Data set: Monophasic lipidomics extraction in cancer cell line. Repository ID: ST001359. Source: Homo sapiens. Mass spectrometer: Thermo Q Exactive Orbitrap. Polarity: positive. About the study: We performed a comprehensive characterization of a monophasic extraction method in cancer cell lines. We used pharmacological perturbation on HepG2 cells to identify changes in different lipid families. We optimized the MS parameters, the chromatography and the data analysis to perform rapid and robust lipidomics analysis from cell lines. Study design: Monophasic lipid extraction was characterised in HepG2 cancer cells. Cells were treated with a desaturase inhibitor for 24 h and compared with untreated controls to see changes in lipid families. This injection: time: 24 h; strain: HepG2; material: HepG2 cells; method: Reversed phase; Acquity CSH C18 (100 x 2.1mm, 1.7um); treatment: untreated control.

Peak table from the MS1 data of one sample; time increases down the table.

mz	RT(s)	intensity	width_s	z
710.6307	728	5.1e5	9	1
780.7090	729	2.9e5	9	1
688.6012	729	4.0e5	4	1
765.7782	729	2.5e5	7	1
694.6828	730	8.7e5	4	1
792.5862	730	8.4e5	4	1
781.7763	730	4.7e5	5	1
723.7346	730	4.4e5	4	1
912.5452	730	3.6e5	5	1
767.7603	730	3.0e5	5	1
732.6187	731	3.3e5	4	1
802.6938	731	3.0e5	5	1
781.5127	731	2.9e5	4	1
786.7016	732	1.0e6	4	1
699.5969	732	8.1e5	5	1
800.7176	732	6.7e5	4	1
736.6468	732	5.5e5	13	1
806.7263	732	2.9e5	6	1
720.7626	735	3.2e5	60	-
536.4389	735	2.7e6	5	1
535.4314	736	7.1e5	5	-
413.2671	739	6.0e5	86	-
678.6775	740	1.3e6	4	1
812.6570	741	1.1e6	4	1
765.7821	741	5.6e5	5	1
882.7350	741	2.8e5	5	-
883.7394	741	2.6e5	5	1
817.6119	741	2.5e5	4	1
664.6618	742	4.1e6	4	1
646.6513	742	1.1e6	4	1
751.7667	742	8.3e5	5	1
762.6625	742	4.5e5	22	1
686.6438	742	4.3e5	4	1
838.7511	742	2.6e5	6	1
869.7224	743	2.4e5	9	1
674.6434	743	1.2e6	4	1
753.7819	743	8.0e5	5	1
265.1439	743	4.9e5	150	-
383.3317	743	2.7e5	8	1
739.7669	744	1.6e6	4	1
864.7668	744	4.6e5	17	1
634.6469	744	2.4e5	5	1
622.6516	745	5.2e5	4	1
709.7562	745	2.4e5	5	1
301.1416	746	2.1e6	86	-
696.6883	747	4.0e5	6	1
920.3143	747	4.2e5	4	-
921.3151	747	4.2e5	4	1
838.6944	749	4.1e5	6	1
664.6625	749	2.5e6	4	1
646.6516	749	6.9e5	4	1
765.7826	749	3.4e5	4	1
547.4737	750	1.3e6	9	1
751.7673	750	8.6e5	4	1
906.8513	750	3.6e5	5	1
858.7576	750	2.7e5	9	1
820.7415	750	2.6e5	7	1
932.8300	750	2.6e5	8	1
908.7731	750	2.5e5	5	1
726.6998	750	2.8e5	5	1
935.8525	751	6.5e5	6	1
949.8669	751	3.5e5	6	1
750.6622	751	3.1e5	12	1
367.3367	751	2.8e6	6	1
848.7508	751	3.4e5	4	1
303.2259	752	2.6e5	140	1
832.7420	753	2.7e5	15	1
1081.3095	753	6.2e5	4	1
960.8608	753	5.6e5	8	1
974.8767	753	2.5e5	9	1
280.1627	754	3.0e6	193	-
367.2681	754	7.1e5	189	-
941.8063	754	6.9e5	5	1
890.7827	754	5.1e5	9	1
716.6720	754	1.2e6	4	1
696.6518	754	7.0e5	4	1
701.6068	754	3.3e5	4	1
967.8224	755	1.5e6	4	1
573.4893	755	8.6e5	8	1
788.6779	755	5.4e5	19	1
722.6677	755	5.4e5	5	1
666.6776	756	1.1e6	4	1
714.6567	757	4.3e5	6	1
838.7518	760	2.5e5	5	1
948.8599	760	3.3e5	12	-
908.8301	760	3.0e5	5	1
599.5050	760	2.6e5	10	1
922.8445	760	2.4e5	5	1
934.8450	761	5.0e5	12	-
840.7665	761	3.4e5	5	1
910.8440	761	3.3e5	4	1
936.8608	761	1.5e6	5	1
950.8760	761	5.2e5	5	1
866.7828	762	1.6e6	5	1
962.8760	762	9.6e5	6	1
871.7379	762	6.8e5	5	1
976.8921	762	3.5e5	6	1
666.6774	762	7.2e5	5	1
892.7978	763	1.1e6	7	1
397.3107	763	2.7e5	6	1
380.2803	763	1.1e6	145	-
493.4094	763	2.5e5	147	-
712.6462	764	2.1e6	5	1
782.7242	764	1.3e6	5	1
723.7715	764	6.0e5	5	1
897.7526	764	5.7e5	7	1
717.6016	764	4.9e5	5	1
796.7394	764	4.8e5	4	1
636.6664	764	1.4e6	5	1
952.8085	764	3.7e5	7	1
737.7870	764	3.0e5	5	1
924.7789	764	3.0e5	5	1
808.7401	765	4.4e6	6	1
887.6890	765	3.8e6	4	1
743.6172	765	2.0e6	5	1
822.7558	765	1.7e6	6	1
903.6629	765	1.6e6	4	1
864.7010	765	1.1e6	5	-
865.7054	765	1.0e6	5	-
909.7448	765	9.5e5	5	1
814.6934	765	5.4e5	14	1
780.7089	765	4.6e5	6	1
896.7474	765	3.7e5	5	-
1007.6481	765	3.2e5	4	1
710.7028	765	3.0e5	5	1
927.6278	765	2.9e5	5	1
849.8370	765	2.8e5	5	1
794.7225	765	2.5e5	6	1
366.2646	766	3.1e6	189	-
492.4060	766	7.1e5	147	-
759.5926	766	3.6e5	6	-
950.7966	766	2.7e5	8	-
965.8194	766	2.6e5	7	1
478.3903	766	1.8e6	148	1
681.5826	766	1.3e6	6	1
951.8035	766	6.0e5	8	-
880.7195	766	4.8e5	6	1
861.8395	766	4.1e5	5	1
774.7345	766	3.6e5	5	1
769.6328	767	3.2e6	6	1
678.6770	767	1.1e6	5	1
806.7259	767	5.6e5	7	1
660.6662	767	3.3e5	5	1
399.3264	767	2.7e5	6	1
778.6917	767	2.5e5	7	1
888.7630	767	2.5e5	6	1
834.7559	767	4.8e6	7	1
848.7715	767	2.0e6	7	1
785.6073	767	5.9e5	6	-
820.7399	767	2.9e5	7	1
655.5672	768	1.2e6	6	1
381.2838	768	2.6e5	146	-
740.7138	768	3.2e5	5	1
796.6520	769	7.2e5	7	1
811.6231	769	2.8e5	8	1
860.7715	770	2.7e6	4	1
929.5035	770	3.7e5	4	1
795.6486	771	1.4e6	7	-
874.7871	771	1.1e6	4	1
809.5444	771	8.1e5	4	1
787.5627	771	4.3e5	3	1
754.7095	771	3.4e5	3	1
711.6413	771	2.9e5	3	-
769.5549	771	2.8e5	3	1
689.5854	771	2.4e5	4	1
841.7470	774	8.8e5	3	2
841.2478	774	5.2e5	4	-
866.7815	775	1.4e6	5	1
612.5574	775	3.3e5	9	1
893.7998	776	7.7e5	7	1
936.8587	776	5.9e5	6	1
760.5865	777	1.2e6	19	1
732.5552	777	6.5e5	19	1
786.6035	777	5.4e5	26	1
758.5711	777	3.7e5	18	1
734.5702	777	2.6e5	18	1
575.5041	778	3.7e6	7	1
547.4728	778	3.6e6	6	1
892.7963	778	1.3e6	8	-
1155.3275	778	5.2e5	3	-
880.7959	778	3.6e5	6	1
521.4574	778	2.6e5	7	1
638.5733	778	2.5e5	9	1
860.7708	778	4.8e6	5	1
366.2641	778	3.1e6	4	1
834.7550	778	2.2e6	4	1
874.7862	778	1.3e6	5	1
848.7714	778	1.0e6	11	1
380.2797	778	1.0e6	4	1
962.8742	778	7.7e5	7	1
864.7650	778	7.1e5	5	1
934.8432	778	6.2e5	4	1
1156.3285	778	6.2e5	4	1
942.7548	778	5.5e5	4	1
399.3259	778	5.1e5	4	1
832.7415	778	5.1e5	5	1
919.8141	778	4.5e5	8	-
808.7389	778	4.3e5	4	1
976.8904	778	4.2e5	7	1
906.8123	778	3.9e5	6	1
